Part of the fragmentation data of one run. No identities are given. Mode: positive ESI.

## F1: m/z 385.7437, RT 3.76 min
120.0834 100
132.1059 60
171.1428 35
195.1133 56
199.1372 45
215.1179 38
215.1393 61
229.1513 48
245.1397 46
342.1850 76

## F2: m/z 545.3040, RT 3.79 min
173.1269 40
201.1239 41
217.1304 27
229.1532 100
230.1600 16
245.1210 15
286.1741 26
300.1891 23
383.2238 23
463.2620 27

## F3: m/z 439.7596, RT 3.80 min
86.0993 17
98.0584 26
181.0945 21
183.1542 21
184.1489 19
197.1246 19
213.1585 16
229.1572 100
275.1506 28
326.2044 29

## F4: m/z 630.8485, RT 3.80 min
183.1511 12
187.1070 20
203.1186 12
227.1042 13
229.1535 100
231.1149 14
245.1161 12
330.1835 30
342.1807 11
344.1837 42

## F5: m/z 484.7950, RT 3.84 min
116.0713 48
132.1007 44
215.1365 48
229.1534 100
279.1717 29
298.1786 38
397.2455 25
468.3203 38
473.2664 28
474.2815 22

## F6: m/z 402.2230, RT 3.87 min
116.0724 17
167.1142 10
169.1344 11
195.1132 10
213.1214 20
229.1508 12
243.1319 96
244.1390 24
358.1999 14
402.2240 100

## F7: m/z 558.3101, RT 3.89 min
116.0775 24
163.0518 41
215.1405 36
229.1512 24
236.1409 100
263.1390 27
264.1320 55
344.1850 33
360.1967 70
361.1955 27

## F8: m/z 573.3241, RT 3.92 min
171.0770 12
197.1614 12
215.1372 10
219.0779 19
225.1562 11
229.1546 100
230.1622 10
245.1144 20
326.1757 10
344.1811 32

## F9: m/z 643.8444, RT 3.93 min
199.1091 14
227.1023 19
229.1180 8
229.1526 8
245.1244 13
342.1817 25
344.1803 100
345.1847 20
455.2665 10
583.3213 17

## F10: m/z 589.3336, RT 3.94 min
184.0735 35
229.1507 29
230.1059 14
236.1393 16
245.1121 68
264.1359 21
326.2092 100
327.2028 19
347.1369 42
348.1379 13

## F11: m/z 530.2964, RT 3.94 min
116.0721 15
155.0787 15
227.1156 14
228.1213 11
229.1531 100
230.1579 27
255.1129 14
279.1458 11
327.2073 11
530.3009 30

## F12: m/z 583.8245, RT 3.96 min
116.0688 20
217.1312 16
227.1031 30
229.1174 14
229.1525 23
241.1544 35
342.1843 20
344.1829 100
345.1892 21
360.1936 31

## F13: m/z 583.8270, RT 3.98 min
217.1341 23
227.1006 23
229.1572 77
241.1521 24
242.1447 33
245.1150 24
263.1424 33
344.1785 100
356.1860 24
360.1901 78

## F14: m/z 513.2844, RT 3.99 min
104.0556 24
171.1474 38
229.1516 71
245.1085 100
247.1637 29
255.1106 62
283.1120 28
335.1511 24
360.1577 24
427.2719 23

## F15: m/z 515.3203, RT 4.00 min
104.0572 20
172.1158 73
217.1372 100
229.1150 29
229.1515 24
242.1811 31
245.1223 48
245.1874 22
300.1551 46
360.1484 21

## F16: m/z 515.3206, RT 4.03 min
104.0550 37
187.0688 14
218.0895 17
229.1114 17
229.1580 15
236.0341 14
245.1163 100
245.1799 14
270.1515 14
356.1434 15

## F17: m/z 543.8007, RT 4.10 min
116.0712 100
183.1454 7
190.1013 8
211.1411 13
228.1335 6
229.1550 24
233.1388 9
245.1037 7
261.1260 12
358.1825 7

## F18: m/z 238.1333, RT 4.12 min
83.0876 22
105.0365 30
117.0940 19
122.0840 13
156.9131 4
163.0478 9
163.0754 42
238.1319 100

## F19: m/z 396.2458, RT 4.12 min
185.1073 34
186.1068 28
195.0917 23
196.0872 26
212.1214 86
213.1226 22
223.0791 26
229.1555 100
325.1913 26
353.1961 47

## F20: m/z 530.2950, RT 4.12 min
86.1018 16
116.0685 26
183.1524 20
215.1407 39
217.1331 19
229.1556 100
230.1722 16
257.1477 18
283.1123 16
370.2321 16

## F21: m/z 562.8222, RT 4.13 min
118.0849 40
171.1458 46
199.1448 48
229.1569 90
230.1110 21
245.1299 38
326.1763 26
342.1834 43
344.1833 100
427.2600 24

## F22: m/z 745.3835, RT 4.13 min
169.1330 10
209.0927 8
229.1558 100
230.1126 9
230.1550 19
342.1652 16
360.2002 9
368.1806 15
517.2331 19
745.3757 25

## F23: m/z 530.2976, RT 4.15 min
155.0852 26
229.1520 100
230.1119 14
230.1620 18
231.1650 16
245.1265 21
302.1425 18
496.2675 14
527.2464 14
530.2950 56

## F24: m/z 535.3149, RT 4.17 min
180.0998 71
211.1349 36
215.1375 29
229.1530 69
244.1416 26
263.1427 30
265.1894 66
293.1861 100
360.1466 37
535.3098 70

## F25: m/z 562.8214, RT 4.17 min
168.1033 36
171.1510 39
199.1089 22
199.1442 36
227.1065 24
229.1562 100
233.1620 21
245.1183 74
344.1797 65
455.2575 30

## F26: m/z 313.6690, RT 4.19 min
116.0714 76
127.0752 21
183.1503 21
197.0899 20
198.1430 32
200.1650 45
206.0705 23
273.1322 100
295.2278 27
301.1254 65

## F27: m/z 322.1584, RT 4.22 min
161.0734 5
162.0688 15
190.1363 12
218.1283 34
219.0965 5
219.1315 13
264.1501 5
274.1551 44
275.1520 7
322.1593 100

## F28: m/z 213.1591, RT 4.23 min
99.0671 11
116.0366 8
145.0923 11
156.1621 5
157.1053 5
158.0461 6
171.1125 6
180.1267 6
185.0762 7
213.1606 100

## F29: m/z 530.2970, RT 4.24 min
155.0861 12
215.1431 15
229.1547 100
244.1287 20
263.1428 13
287.1533 13
299.1440 20
300.1413 13
302.1410 16
530.2949 69

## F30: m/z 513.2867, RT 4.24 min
102.0594 23
116.0712 43
167.1253 22
171.1437 21
199.1416 21
211.1394 33
229.1609 40
245.1172 100
339.1748 22
342.1748 22

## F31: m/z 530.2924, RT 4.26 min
116.0713 29
120.0814 21
155.0812 33
215.1453 20
217.1268 24
229.1508 100
230.1164 21
299.1161 18
527.2859 29
530.2920 99

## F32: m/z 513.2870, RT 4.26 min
118.0855 29
171.1477 24
183.0623 26
217.1299 55
229.1519 73
245.1145 100
246.1183 32
289.0639 33
301.1974 26
326.1956 24

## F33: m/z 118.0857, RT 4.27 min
100.0429 11
118.0875 100

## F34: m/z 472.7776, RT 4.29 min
129.1023 60
132.0841 33
132.1022 32
229.1153 20
229.1511 22
260.1951 100
273.1257 75
300.1489 51
388.1526 48
459.1836 35

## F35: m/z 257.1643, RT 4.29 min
137.1014 28
170.0593 30
197.1293 100
198.1299 16
199.0926 13
210.0955 25
212.1127 20
215.1359 22
234.0614 19
257.1633 62

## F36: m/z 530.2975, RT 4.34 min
200.0695 35
207.1177 23
229.1569 100
267.0993 22
267.1347 47
299.1420 21
338.2128 22
527.2663 27
528.2403 22
530.2941 85

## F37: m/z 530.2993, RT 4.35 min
200.0689 78
201.0747 23
215.1318 10
229.1539 100
230.1590 19
271.1430 28
299.1381 63
300.1460 26
302.1458 10
530.3051 29

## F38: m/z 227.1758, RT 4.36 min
114.0906 17
181.0940 4
182.1298 17
182.1565 13
183.1172 17
193.1701 18
209.0940 28
211.0958 19
211.1439 10
227.1719 100

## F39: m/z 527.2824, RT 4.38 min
197.1252 29
200.0731 32
215.1400 21
217.1491 21
229.1563 100
271.1516 26
282.1477 24
299.1389 50
300.1478 25
302.1507 28

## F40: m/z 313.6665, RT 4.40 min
116.0722 100
121.0861 8
183.1497 12
188.0528 15
206.0566 13
255.1136 9
273.1335 69
274.1447 11
301.1291 48
302.1344 12

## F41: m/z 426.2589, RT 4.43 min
215.1414 100
216.1449 20
225.0925 16
229.1632 18
244.1282 20
264.1626 16
306.2276 17
309.1442 19
423.2305 21
424.2345 15

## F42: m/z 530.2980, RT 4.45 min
86.0966 32
116.0730 21
127.0866 49
173.1335 20
229.1201 20
229.1526 100
230.1621 38
304.1241 25
399.2084 20
530.2916 69

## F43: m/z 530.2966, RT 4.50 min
174.0486 19
203.1404 20
209.1252 16
213.1425 21
219.1289 14
225.1156 14
229.1535 100
230.2194 14
285.1348 17
530.2990 86

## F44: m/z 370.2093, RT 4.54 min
178.0610 18
183.1477 16
188.0464 14
206.0549 24
229.1177 14
229.1534 77
255.1222 17
273.1336 100
301.1296 75
302.1355 21

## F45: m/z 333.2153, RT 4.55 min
157.1372 38
169.0827 24
174.1282 63
213.9594 22
219.0823 23
220.1315 100
231.0903 23
276.1006 22
296.1574 24
331.1224 20

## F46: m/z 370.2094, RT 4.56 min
86.0981 11
178.0607 12
183.1536 9
206.0611 16
211.1443 19
229.1526 100
230.1512 9
273.1326 91
301.1311 63
302.1360 11

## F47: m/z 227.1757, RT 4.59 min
150.0100 22
181.0959 45
182.1479 5
199.1766 37
209.0576 20
211.1139 43
227.1740 100

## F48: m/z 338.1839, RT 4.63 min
101.0714 7
104.0520 7
168.0499 6
171.0954 7
190.0842 7
244.1279 6
247.1287 14
282.1281 6
309.1442 8
338.1802 100

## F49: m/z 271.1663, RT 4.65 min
145.1010 22
197.0926 36
198.0822 19
211.1434 85
224.9011 17
239.1169 49
239.1429 100
240.1274 18
240.1469 45
271.1640 50

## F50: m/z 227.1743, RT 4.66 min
181.0996 53
182.1365 19
182.1700 15
183.1597 14
186.9531 18
195.1049 14
210.1447 23
211.0947 19
211.1443 15
227.1743 100

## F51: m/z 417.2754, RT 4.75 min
116.0747 13
144.0699 10
184.1084 10
185.1321 11
191.0939 10
242.1064 11
244.1232 12
279.1013 10
361.2144 44
417.2718 100

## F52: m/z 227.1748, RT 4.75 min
91.0523 9
100.1038 9
151.1181 10
165.1539 11
181.0925 11
184.0752 10
209.0965 11
211.1012 10
215.0455 15
227.1770 100

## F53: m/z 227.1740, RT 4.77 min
86.0632 19
98.0946 12
145.1049 13
162.0047 15
170.1017 13
182.1458 15
209.0904 26
209.1593 13
210.0534 12
227.1741 100

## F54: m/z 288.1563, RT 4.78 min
95.0552 19
98.0613 16
110.0753 33
116.0707 100
157.0663 16
174.1247 20
183.1560 15
251.1500 31
252.1531 17
269.1798 16

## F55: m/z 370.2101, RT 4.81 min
86.0992 16
101.0676 18
183.1462 26
211.1512 36
229.1558 100
231.1327 22
273.1319 37
274.1353 31
301.1239 54
351.1638 27

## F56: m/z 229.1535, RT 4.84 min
100.0829 12
103.0652 12
103.0802 18
130.0404 11
145.0684 10
145.0984 100
181.0912 70
184.0471 9
211.1098 11
227.1687 10

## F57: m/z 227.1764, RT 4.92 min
161.9713 13
182.1191 21
182.1524 15
224.9958 12
227.1787 100

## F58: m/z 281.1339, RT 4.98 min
97.1045 60
191.0497 84
197.1313 77
225.0678 100
263.1857 87

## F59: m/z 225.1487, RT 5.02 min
88.9353 76
149.1333 35
154.1617 65
180.0433 100
198.0371 63
200.9668 69
207.1384 55
208.0679 86

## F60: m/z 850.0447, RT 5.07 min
233.0614 10
382.0950 9
523.9664 11
563.9722 9
655.9510 10
675.9626 13
807.8300 9
808.0072 100
808.9960 25
850.0550 66

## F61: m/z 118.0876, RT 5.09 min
118.0572 13
118.0868 100
118.2356 3

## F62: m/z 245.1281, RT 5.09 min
120.0796 72
185.1520 69
198.1474 100
205.0684 92
227.2008 66
233.0984 21

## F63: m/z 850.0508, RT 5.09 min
301.1451 11
302.1566 11
319.9510 13
656.0988 11
675.9853 19
807.8855 11
808.0040 100
808.9802 20
809.0151 23
850.0518 34

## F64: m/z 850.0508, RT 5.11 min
373.1750 7
439.3042 7
449.9543 7
583.9892 8
654.2971 7
676.0001 8
807.8591 8
808.0054 100
808.9924 16
810.0126 7

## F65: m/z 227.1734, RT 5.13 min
122.0443 70
157.0974 89
181.0945 100
182.1603 64
185.1205 99
189.1151 96
209.1314 43
209.1973 72
211.1161 26
211.1511 58

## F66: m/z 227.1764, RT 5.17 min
123.0779 74
143.9936 76
169.1019 58
181.1015 90
182.1512 100

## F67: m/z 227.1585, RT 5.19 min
95.0927 92
100.1101 52
125.0984 65
131.1057 64
180.9986 50
181.0933 100
182.1373 70
191.1685 57
199.1452 58
209.0981 80

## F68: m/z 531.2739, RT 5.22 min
118.0901 10
119.0858 100
133.0721 12
220.0546 6
229.1612 10
263.1235 16
307.1137 20
397.1920 11
415.2109 11
531.2726 25

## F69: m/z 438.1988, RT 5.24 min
168.9839 21
183.0816 20
211.1408 26
213.1219 17
253.1319 16
324.2305 17
351.7348 17
376.1829 21
397.1453 20
438.2016 100

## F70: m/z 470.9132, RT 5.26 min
86.0952 24
87.1026 24
104.0547 100
259.0948 25
273.1354 23
275.1157 21
279.0988 22
283.1239 21
389.2294 22
433.1834 25

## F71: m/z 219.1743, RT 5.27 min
176.1113 9
203.1444 11
219.1755 100

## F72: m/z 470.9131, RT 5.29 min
86.0981 84
104.0538 100
210.1474 40
234.0168 40
244.0961 50
245.1348 44
273.1139 93
326.1606 66
346.1604 43
412.1808 41

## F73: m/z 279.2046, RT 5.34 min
111.1219 6
120.0831 6
149.0239 8
163.0893 6
171.1142 6
177.1301 6
191.0879 7
246.1288 9
247.1754 39
279.2075 100

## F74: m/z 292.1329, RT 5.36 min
155.0638 12
168.0694 14
195.1021 10
197.1344 11
244.1161 10
246.1239 18
247.0911 9
273.2010 10
275.1879 10
292.1351 100

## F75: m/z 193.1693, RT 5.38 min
131.0189 22
134.8909 13
167.0769 13
193.1665 100

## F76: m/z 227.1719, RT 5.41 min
157.0993 12
177.0467 17
181.0657 16
181.1017 23
181.1341 16
182.1112 11
183.1098 13
185.1177 14
211.1041 20
227.1732 100

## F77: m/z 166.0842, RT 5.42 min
120.0814 100
121.0949 39
125.1031 16
139.0024 41
143.9943 87
162.0072 44

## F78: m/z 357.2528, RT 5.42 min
121.0593 5
198.1308 7
212.1420 5
219.1920 6
299.1457 5
301.1948 40
302.1923 8
327.2352 8
343.2313 6
357.2521 100

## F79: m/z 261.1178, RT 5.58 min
114.0424 100
190.9550 84
195.9663 75

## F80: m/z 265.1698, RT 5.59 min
143.0844 7
163.0740 5
166.0837 5
172.9470 6
173.1064 5
174.1204 7
179.0762 7
204.9982 7
263.1542 6
265.1711 100

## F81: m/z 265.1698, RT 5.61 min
109.1016 7
123.0872 6
143.0843 19
167.0889 6
179.1141 9
205.0854 7
224.1246 9
232.1225 4
249.2194 6
265.1702 100

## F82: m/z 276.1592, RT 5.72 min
165.0571 38
166.0615 16
175.1127 28
183.1735 24
221.1232 100
222.1231 18
231.0363 17
233.1209 22
253.9064 17
257.1910 24

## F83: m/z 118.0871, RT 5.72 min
118.0453 13
118.0851 100
118.3888 3

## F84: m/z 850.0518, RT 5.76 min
268.9245 8
299.9266 9
543.9243 12
563.9581 13
655.9588 25
675.9807 12
779.5063 10
807.9958 100
808.9912 25
850.0508 35

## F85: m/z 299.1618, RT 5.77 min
95.0866 100
110.0569 59
229.1635 59
257.2483 71
275.2588 44
277.1042 50
281.2466 40
282.2535 53
282.2735 70
297.0926 68

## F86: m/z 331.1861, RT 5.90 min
84.0813 15
86.0991 14
115.0773 9
122.0709 9
175.0739 12
225.0405 11
245.1246 7
275.1326 15
316.1607 12
331.1908 100

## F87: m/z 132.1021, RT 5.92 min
86.0978 5
132.1017 100

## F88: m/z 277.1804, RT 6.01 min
125.0604 10
161.0968 38
163.0776 10
165.0379 14
165.0582 37
175.1115 14
180.1087 15
221.1161 100
222.1238 20
249.1709 12

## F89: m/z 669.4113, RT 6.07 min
178.0757 75
227.1218 60
229.1400 66
236.1433 65
243.1261 100
253.1754 62
269.2055 57
295.0034 55
295.1826 68
327.2108 71

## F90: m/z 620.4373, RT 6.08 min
121.0650 24
177.1199 18
233.1852 27
247.9269 18
267.9893 17
277.2117 27
278.2327 21
351.9488 23
603.3868 19
620.4283 100

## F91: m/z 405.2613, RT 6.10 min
246.1478 6
277.1750 11
277.2061 8
289.0339 3
307.1234 8
337.1667 6
345.1322 5
347.0496 4
403.2225 7
405.2605 100

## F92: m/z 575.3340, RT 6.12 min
161.0821 8
175.1166 9
199.1770 7
211.1535 8
228.1689 8
299.0679 12
299.1591 100
300.1653 28
318.1707 12
386.2417 9

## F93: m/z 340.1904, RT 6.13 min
125.1125 30
142.9492 18
198.1332 21
246.0523 30
287.0927 19
299.1634 100
317.1377 20
317.1748 23
318.1750 23
337.1184 23

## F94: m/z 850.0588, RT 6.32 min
240.1549 8
254.8441 7
290.8296 7
301.1396 9
389.0078 9
695.9911 9
807.8998 14
808.0006 100
808.9886 11
810.0195 14

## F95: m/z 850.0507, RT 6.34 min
229.9276 11
266.9183 13
328.9574 16
523.1746 13
543.9689 22
675.9692 20
807.9811 100
808.8873 11
809.0058 35
850.0419 38

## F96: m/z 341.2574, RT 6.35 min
112.0875 5
116.0711 5
187.9544 7
242.1495 6
269.1602 7
273.0426 5
285.1917 12
311.2117 7
339.2020 6
341.2569 100

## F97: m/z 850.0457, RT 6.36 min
212.9199 14
247.9323 11
395.1777 11
431.9039 11
472.9583 12
523.9598 12
679.2914 14
808.0051 100
809.0014 26
850.0413 44

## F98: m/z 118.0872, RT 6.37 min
118.0842 100
118.1221 15

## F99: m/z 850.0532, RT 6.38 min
230.1103 17
274.1002 12
284.1624 14
543.9631 13
572.0019 13
675.9849 18
688.3785 15
807.9985 100
808.9925 20
850.0520 34

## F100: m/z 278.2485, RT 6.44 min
95.0879 74
109.1000 54
123.1185 98
161.1364 52
175.1446 67
184.1641 46
219.1065 62
243.2142 75
261.2108 51
262.2253 100

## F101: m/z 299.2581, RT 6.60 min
93.0696 42
95.0875 67
97.0973 42
139.1058 50
154.1178 38
197.1328 34
253.2408 41
257.1298 39
281.2444 41
297.2393 100

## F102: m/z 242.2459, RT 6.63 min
102.0950 9
113.1241 7
165.1263 9
197.1319 8
199.1411 12
242.2471 100

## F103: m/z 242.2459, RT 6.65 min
125.1368 17
165.1203 26
182.1141 5
196.1397 8
197.1303 16
201.0464 22
201.1577 18
235.8825 20
242.2466 100

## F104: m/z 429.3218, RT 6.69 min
171.1198 11
188.0247 14
195.1221 11
215.1339 14
219.1329 10
314.9572 11
354.2278 12
358.2918 9
409.0145 12
429.3198 100

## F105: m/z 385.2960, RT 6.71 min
199.1447 7
204.0052 6
229.1668 6
335.2115 6
343.2093 14
345.0387 14
347.2788 6
368.1226 8
383.2016 7
385.2952 100

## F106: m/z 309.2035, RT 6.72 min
99.0264 5
147.1161 8
181.0933 7
195.2080 7
205.2004 6
211.1462 6
249.0915 6
250.2013 9
287.0420 6
309.2055 100

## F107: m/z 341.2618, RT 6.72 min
172.1255 16
243.1271 16
246.9229 7
257.2328 16
285.1980 9
325.2101 9
325.2605 12
339.2683 13
341.2594 100

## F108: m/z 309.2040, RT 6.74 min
109.0983 65
113.0947 46
179.9739 77
250.1921 100
291.1767 61
291.2363 49
307.1635 93
307.2090 56

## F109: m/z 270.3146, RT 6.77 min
211.1416 100
225.1892 43
253.2445 54

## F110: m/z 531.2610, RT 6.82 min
185.1729 19
263.0505 27
319.1175 30
320.1118 22
375.1728 69
431.2400 30
487.2702 24
487.3062 56
488.3034 25
531.2563 100

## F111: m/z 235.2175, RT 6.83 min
123.0897 7
235.2136 100

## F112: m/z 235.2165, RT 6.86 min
181.0808 10
207.0819 14
235.2169 100

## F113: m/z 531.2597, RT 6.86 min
143.1186 19
229.1580 12
375.1688 22
376.1808 14
431.2214 27
432.2422 15
487.2865 28
488.2603 14
488.3121 15
531.2602 100

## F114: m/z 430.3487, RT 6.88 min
263.0510 33
311.2834 58
312.3004 22
319.1316 31
341.3070 49
369.2938 34
376.1745 19
412.3469 30
428.3097 54
430.3440 100

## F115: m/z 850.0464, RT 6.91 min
231.0827 39
375.1720 41
431.2327 27
487.3008 50
488.2976 32
675.9783 24
807.8295 21
807.9164 29
807.9969 100
850.0524 49

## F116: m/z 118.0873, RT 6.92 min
118.0565 13
118.0855 100

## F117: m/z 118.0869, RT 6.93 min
91.0548 13
118.0869 100

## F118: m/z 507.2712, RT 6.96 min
230.1253 7
235.0789 8
359.1976 8
375.1720 8
376.1651 8
376.1917 7
431.2259 7
432.2337 7
477.0918 7
507.2702 100

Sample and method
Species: Staphylococcus hominis
Instrument: maXis
Material: bacterial culture supernatant extract
Setting: healthy human skin isolate
Extract: methanol
Medium: Tryptic Soy Broth
Data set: Staphylococcus healthy skin isolates
